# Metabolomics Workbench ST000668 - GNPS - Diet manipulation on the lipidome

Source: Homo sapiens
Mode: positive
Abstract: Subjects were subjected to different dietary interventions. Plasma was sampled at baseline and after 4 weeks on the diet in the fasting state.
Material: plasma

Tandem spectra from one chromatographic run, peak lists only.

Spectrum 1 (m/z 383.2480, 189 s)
327.289	100
351.308	46
345.298	46
253.252	29
341.237	23
329.243	19
359.245	13
271.264	9
383.254	8
362.325	8

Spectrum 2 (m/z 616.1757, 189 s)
219.174	100
597.402	65
597.444	41
616.173	21
327.289	10
580.370	5
345.297	5
562.487	4

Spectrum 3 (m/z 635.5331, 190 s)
431.389	100
597.448	69
616.173	64
597.399	59
624.446	57
165.091	42
219.172	39
616.458	28
607.417	11
616.344	11
557.166	10
329.243	7
327.293	7
616.363	7

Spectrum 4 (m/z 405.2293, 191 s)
149.022	100
327.287	28
341.237	14
167.033	13
391.286	12
359.243	11
383.285	7

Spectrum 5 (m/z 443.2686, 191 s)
341.236	100
413.265	98
149.022	80
359.244	73
327.286	66
391.276	27
327.218	26
383.276	25
443.266	25
405.233	18
383.245	17
401.294	15
301.143	12
279.154	12

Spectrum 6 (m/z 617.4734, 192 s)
599.461	100
617.469	38
299.259	18
599.402	17
317.268	15
413.264	14
579.495	14
341.236	14
220.177	13
597.511	11
561.484	11
443.337	9
281.246	9
263.236	9

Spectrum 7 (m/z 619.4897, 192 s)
619.488	100
599.461	37
617.471	24
339.250	10
299.257	9
617.181	7
413.271	6
317.267	5
579.490	5
281.247	5
219.173	5
597.507	4
220.176	4
341.235	3

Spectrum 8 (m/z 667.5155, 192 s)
619.488	100
599.461	25
667.517	25
617.471	19
619.332	14
341.238	10
339.250	10
638.419	6
359.246	6
597.509	5
579.497	5
607.503	5
599.410	5

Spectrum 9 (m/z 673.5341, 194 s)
602.355	100
368.285	44
329.242	31
673.530	18
602.481	13
369.288	8
367.280	5
384.189	4

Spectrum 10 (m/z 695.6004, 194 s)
351.308	100
602.353	91
329.242	55
368.285	33
673.532	28
695.598	23
602.482	12
367.280	8
369.287	8

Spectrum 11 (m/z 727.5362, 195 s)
667.514	100
351.307	86
602.354	40
695.597	22
443.266	21
329.242	21
607.493	17
673.531	15
727.541	13
368.284	13
341.236	11
327.219	8
345.231	6
383.248	6

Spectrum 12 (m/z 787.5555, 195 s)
667.514	100
443.266	25
351.307	24
602.355	18
727.548	16
607.497	12
695.596	9
383.251	8
787.555	7
327.219	7
341.235	6
345.233	6
359.244	5
368.285	4

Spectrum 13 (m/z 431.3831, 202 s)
149.022	100
391.282	84
250.178	77
431.383	59
408.308	54
236.161	40
167.033	27
362.304	21
266.170	18
279.158	16
209.079	15
228.195	14
191.069	11
220.166	9

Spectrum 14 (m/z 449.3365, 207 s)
413.266	100
149.023	63
59.062	54
391.283	47
436.342	30
279.159	12
167.034	11
367.277	9
449.337	8
284.293	7
191.069	5
301.138	5
209.077	4

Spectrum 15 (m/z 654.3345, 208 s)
637.315	100
654.333	28
413.265	18
391.284	8
436.341	7
478.389	5
581.273	4

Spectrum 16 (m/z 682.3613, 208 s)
637.318	100
682.360	24
654.335	14
659.291	10
581.274	8
413.265	6
659.322	6
391.284	4

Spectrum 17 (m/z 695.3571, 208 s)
637.317	100
682.357	32
695.364	24
659.296	15
581.275	11
654.330	9
413.268	7
654.358	6
59.062	6

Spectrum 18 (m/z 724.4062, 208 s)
637.317	100
695.356	26
682.358	15
654.334	15
682.385	13
659.316	8
581.278	6
724.404	5
413.266	5
659.279	5

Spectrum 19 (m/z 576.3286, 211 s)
531.274	100
119.085	85
149.023	51
576.332	49
393.292	38
150.026	35
151.028	27
133.065	22
341.092	19
397.202	13
261.109	10
168.036	10
263.126	10
541.455	8

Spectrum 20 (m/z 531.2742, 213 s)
119.085	100
531.273	74
133.064	31
397.201	8
411.179	4

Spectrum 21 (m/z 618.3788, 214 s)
531.272	100
618.375	58
88.113	12
397.203	10
133.063	6
411.178	6
531.394	6
263.127	5

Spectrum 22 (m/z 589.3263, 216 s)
589.326	100
429.241	78
59.062	69
341.311	17
342.097	15
165.090	14
429.370	13
429.318	12
149.022	11
359.202	8
359.002	7
359.324	5
412.382	5
429.291	5

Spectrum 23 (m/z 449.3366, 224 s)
59.063	100
436.341	70
381.297	69
391.284	65
149.022	41
449.336	26
279.159	10
167.033	8
341.306	6
209.081	5
359.314	4

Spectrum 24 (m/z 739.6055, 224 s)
381.296	100
436.341	14
391.283	12
449.334	11
739.606	5

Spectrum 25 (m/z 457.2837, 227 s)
298.310	100
457.284	18
341.304	15
341.094	11
341.239	11
359.248	7
415.302	6
401.225	5

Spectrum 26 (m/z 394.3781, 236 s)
381.297	100
59.062	84
336.325	80
310.309	55
319.300	55
381.382	25
301.290	18
150.026	17
151.027	12
149.020	7
195.126	7
152.030	6
205.198	5
381.212	4

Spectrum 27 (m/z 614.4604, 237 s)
614.463	100
381.294	87
177.090	74
336.325	64
310.311	38
319.301	31
381.384	28
394.294	19
301.290	12
195.120	12
151.029	10
150.024	9
149.022	9
133.065	9

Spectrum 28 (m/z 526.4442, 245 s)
312.324	100
439.343	52
351.328	21
456.362	21
526.438	21
415.272	19
333.316	15
439.380	15
395.352	12
315.307	10
88.113	8
421.334	7
279.233	7
361.308	6

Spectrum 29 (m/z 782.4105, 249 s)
766.434	100
782.412	53

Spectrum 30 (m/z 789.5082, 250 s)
782.411	100
766.432	75
789.514	58
782.568	22
184.073	5

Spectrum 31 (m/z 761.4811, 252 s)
761.481	100
219.173	94
744.453	8
179.105	4

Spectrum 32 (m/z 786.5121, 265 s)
312.326	100
184.072	15
786.515	14

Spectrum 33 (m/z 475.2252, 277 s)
417.159	100
473.218	35
361.096	10
165.031	9
147.020	7
147.116	5
229.002	5
305.033	4

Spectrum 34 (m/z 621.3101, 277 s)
621.309	100
417.159	44
509.184	25
565.247	15
473.221	12
453.121	7
335.177	6
279.114	5
223.051	5
419.164	4
361.096	4
271.205	4
475.227	3
433.151	2

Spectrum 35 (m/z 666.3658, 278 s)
666.367	100
621.309	82
643.291	63
509.184	12
565.245	8

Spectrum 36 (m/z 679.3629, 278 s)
679.362	100
621.308	65
666.367	50
643.290	20
59.063	11
509.185	8
565.245	6

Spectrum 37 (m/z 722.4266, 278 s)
708.413	100
722.427	57
679.358	31
621.308	14
102.128	12
666.367	8

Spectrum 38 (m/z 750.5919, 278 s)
722.426	100
708.412	71
413.266	46
679.360	18
621.310	14
750.592	7
666.364	6

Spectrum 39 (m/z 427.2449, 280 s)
427.250	100
213.007	15
228.998	14
247.013	12
232.993	11
231.022	8
289.062	8
265.077	7
214.984	6
347.152	5
275.040	5
281.063	3
88.115	3
257.031	3

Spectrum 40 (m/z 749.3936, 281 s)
673.523	100
184.073	26
129.102	12
749.402	8

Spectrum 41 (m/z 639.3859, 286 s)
622.309	100
566.247	56
510.185	51
509.182	27
454.125	16
565.246	14
336.180	13
621.308	12
453.121	11
335.176	10
623.362	9
279.114	9
623.937	9
624.132	8

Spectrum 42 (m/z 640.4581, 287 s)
623.313	100
511.190	24
567.252	22
510.187	13
566.249	5
622.312	5
455.127	4

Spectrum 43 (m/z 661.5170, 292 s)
661.524	100
184.072	50

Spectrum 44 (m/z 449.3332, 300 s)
59.063	100
436.341	83
391.284	71
149.023	48
449.339	36
419.314	20
167.033	14
279.158	13
209.080	7
191.069	7

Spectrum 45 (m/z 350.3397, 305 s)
149.021	100
195.056	78
195.018	65
350.338	60
279.095	45
237.066	33
219.054	30
177.041	30
219.086	28
191.066	20
237.032	18
237.122	15
201.062	14
158.022	12

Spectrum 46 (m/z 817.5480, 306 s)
413.267	100
485.357	66
817.548	42
688.403	21
219.173	17
428.388	14
391.281	13
149.021	13
800.516	13
632.332	10
279.158	9
301.140	8
419.314	8
464.372	8

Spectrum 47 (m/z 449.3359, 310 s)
59.063	100
436.341	60
391.283	59
149.022	40
383.330	28
449.336	22
167.034	10
279.156	8
209.081	5
191.072	5
419.314	4

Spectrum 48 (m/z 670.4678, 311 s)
436.339	100
449.335	95
391.281	90
383.331	57
653.438	20
670.459	19
149.021	18
279.159	15
119.085	15
167.032	13
209.079	13
519.368	11
385.288	9
191.068	8

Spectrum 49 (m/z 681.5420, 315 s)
352.356	100
681.550	63
616.176	31
622.474	28
59.063	5
498.475	4
616.473	4

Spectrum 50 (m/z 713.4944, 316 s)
713.496	100
681.551	66
352.356	63
622.475	26
654.424	19
616.171	19
498.483	14
681.372	14
184.074	7
676.221	5
162.956	4
557.163	3
474.473	3
503.286	3

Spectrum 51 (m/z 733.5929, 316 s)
713.497	100
681.547	35
184.072	30
654.423	27
352.357	25
675.543	22
733.585	21
616.174	14
622.475	13
498.484	10
713.561	8
681.350	5

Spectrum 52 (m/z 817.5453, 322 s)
817.546	100
701.558	80
219.174	73
564.341	58
632.332	28
184.073	26
782.508	24
688.395	18
346.176	15
217.158	12
744.457	5
260.164	5

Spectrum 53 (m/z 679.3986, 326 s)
621.343	100
413.263	31
679.396	21
340.357	12
391.283	10
352.357	9
59.062	9
415.175	8
149.022	8

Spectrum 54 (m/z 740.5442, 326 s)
702.558	100
711.492	68
740.534	22
184.072	10
708.427	9
708.567	5

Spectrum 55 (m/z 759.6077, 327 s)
702.556	100
711.491	65
184.071	40
740.532	33
701.554	13
708.448	8
759.604	7
708.563	5

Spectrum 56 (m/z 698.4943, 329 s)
675.543	100
698.503	54
184.073	26
653.440	16
119.085	7
675.419	7

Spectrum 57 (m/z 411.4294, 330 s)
366.372	100
388.351	51
349.346	15
366.401	9
366.289	7
366.241	7
279.089	6
366.316	5
156.145	4

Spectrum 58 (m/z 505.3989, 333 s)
59.062	100
492.405	67
447.346	42
492.440	35
429.368	31
363.176	26
505.396	19
149.024	19
429.388	16
475.302	13
165.091	13
419.234	10
492.362	8
203.120	6

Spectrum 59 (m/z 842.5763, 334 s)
842.578	100
801.551	24
219.174	14
59.063	6
784.524	3

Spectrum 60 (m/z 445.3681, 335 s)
383.331	100
366.375	99
279.095	83
149.022	80
219.056	61
445.369	47
195.016	40
219.093	38
237.065	38
149.133	36
122.110	30
195.054	28
199.148	21
349.342	18

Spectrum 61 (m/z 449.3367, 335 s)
59.063	100
149.023	36
366.373	21
447.347	20
449.342	19
383.331	19
279.095	9
445.371	9
165.091	8
204.125	5
219.060	5

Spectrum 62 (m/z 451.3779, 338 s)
203.129	100
427.363	64
59.064	61
315.254	56
427.386	56
139.111	40
203.147	13
139.129	11
61.089	7

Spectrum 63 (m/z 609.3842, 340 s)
59.062	100
609.388	40
439.198	38
551.336	38
596.377	15
383.135	12
596.397	10
495.269	4

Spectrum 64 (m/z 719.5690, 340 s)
719.567	100
184.073	75
609.375	17
596.378	10
439.201	7
495.268	5
551.322	4
609.565	3

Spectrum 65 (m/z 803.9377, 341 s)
219.174	100
220.178	77
786.529	19
780.551	18
221.180	17
784.576	6

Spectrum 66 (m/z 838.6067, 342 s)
803.555	100
219.174	61
220.177	49
780.549	14
786.528	13
221.180	12
804.549	12
184.072	6

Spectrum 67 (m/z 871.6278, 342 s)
871.624	100
803.552	90
780.548	38
88.112	21
219.173	16
220.176	13
786.525	12
838.606	12
804.550	12
184.071	7

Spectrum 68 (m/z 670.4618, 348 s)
670.460	100
653.430	99
429.369	64
165.093	42
131.082	9
55.057	9
105.072	8
119.087	4

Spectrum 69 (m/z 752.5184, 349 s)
752.518	100
703.572	76
727.570	53
184.073	39
689.556	24
711.533	20
693.442	9
652.466	8
569.454	7
711.491	3

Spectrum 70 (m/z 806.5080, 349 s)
806.509	100
754.536	41
752.519	16
184.073	12
703.572	7
727.571	5
689.554	2
693.442	2
711.534	2

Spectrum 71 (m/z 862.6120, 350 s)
842.577	100
862.621	35
829.580	28
844.612	25
520.507	25
264.268	6
538.517	5
806.505	5

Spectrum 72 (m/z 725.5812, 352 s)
666.482	100
542.489	61

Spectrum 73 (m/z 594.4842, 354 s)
594.479	100
445.373	54
489.393	30
139.078	22
177.092	19
165.093	17
429.365	15
417.365	12
104.105	10
193.084	9
151.070	7
149.131	7
219.137	7
204.137	7

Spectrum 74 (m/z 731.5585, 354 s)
184.073	100
594.482	11
185.076	5

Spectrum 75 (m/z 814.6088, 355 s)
780.551	100
756.550	85
804.549	56
184.072	31
814.601	20

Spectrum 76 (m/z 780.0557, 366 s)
184.073	100
768.551	82
744.551	14

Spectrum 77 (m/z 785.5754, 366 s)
785.576	100
780.551	32
184.073	16
185.076	4
725.554	3
186.077	3

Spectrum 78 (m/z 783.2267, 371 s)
184.073	100
185.076	19
781.061	7

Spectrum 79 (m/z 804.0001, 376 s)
770.567	100
581.540	53
184.073	25
580.535	10
783.570	10
782.568	9
745.473	8
621.484	8
579.533	7
784.575	5

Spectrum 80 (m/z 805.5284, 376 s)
184.073	100
770.568	94
782.568	47
621.483	46
745.476	42
581.539	35
746.478	33
783.569	32
622.487	31
803.595	18
784.573	11
580.535	7
579.532	5
146.981	5

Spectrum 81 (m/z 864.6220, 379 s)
828.547	100
806.563	88
645.483	17
769.470	16
184.072	10
864.620	7

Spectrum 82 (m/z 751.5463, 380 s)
720.588	100
717.588	97
184.072	88
579.533	17
185.075	11
186.077	9
699.581	6

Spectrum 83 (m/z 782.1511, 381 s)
184.073	100
780.063	23
184.960	8
125.000	7
185.065	6
496.338	6
185.167	5
184.863	5
579.531	4

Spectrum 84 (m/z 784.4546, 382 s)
184.073	100
185.076	26
186.078	9
782.566	9
782.059	6

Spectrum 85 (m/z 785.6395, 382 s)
184.073	100
185.076	31
186.077	18

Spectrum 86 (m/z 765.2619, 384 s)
760.574	100
184.073	57
185.076	19
624.507	16
580.537	16
186.077	8
579.534	6

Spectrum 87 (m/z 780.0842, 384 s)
760.573	100
759.571	99
758.567	74
184.073	74
765.534	67
721.476	60
597.483	51
624.503	35
580.536	32
575.501	13
579.532	11
185.076	8
146.981	7
623.502	5

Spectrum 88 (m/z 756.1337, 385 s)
184.072	100

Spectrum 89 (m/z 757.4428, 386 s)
184.072	100
755.588	54

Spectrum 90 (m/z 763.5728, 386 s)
758.565	100
763.582	55
757.551	28
184.072	27
756.552	24
755.592	17
186.077	7
185.075	5

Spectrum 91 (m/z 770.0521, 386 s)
758.566	100
763.580	80
759.570	46
184.072	42
757.552	16
580.535	15
756.554	14
755.591	10
581.540	8
721.475	8
722.477	6
597.484	6
598.484	5
762.574	4
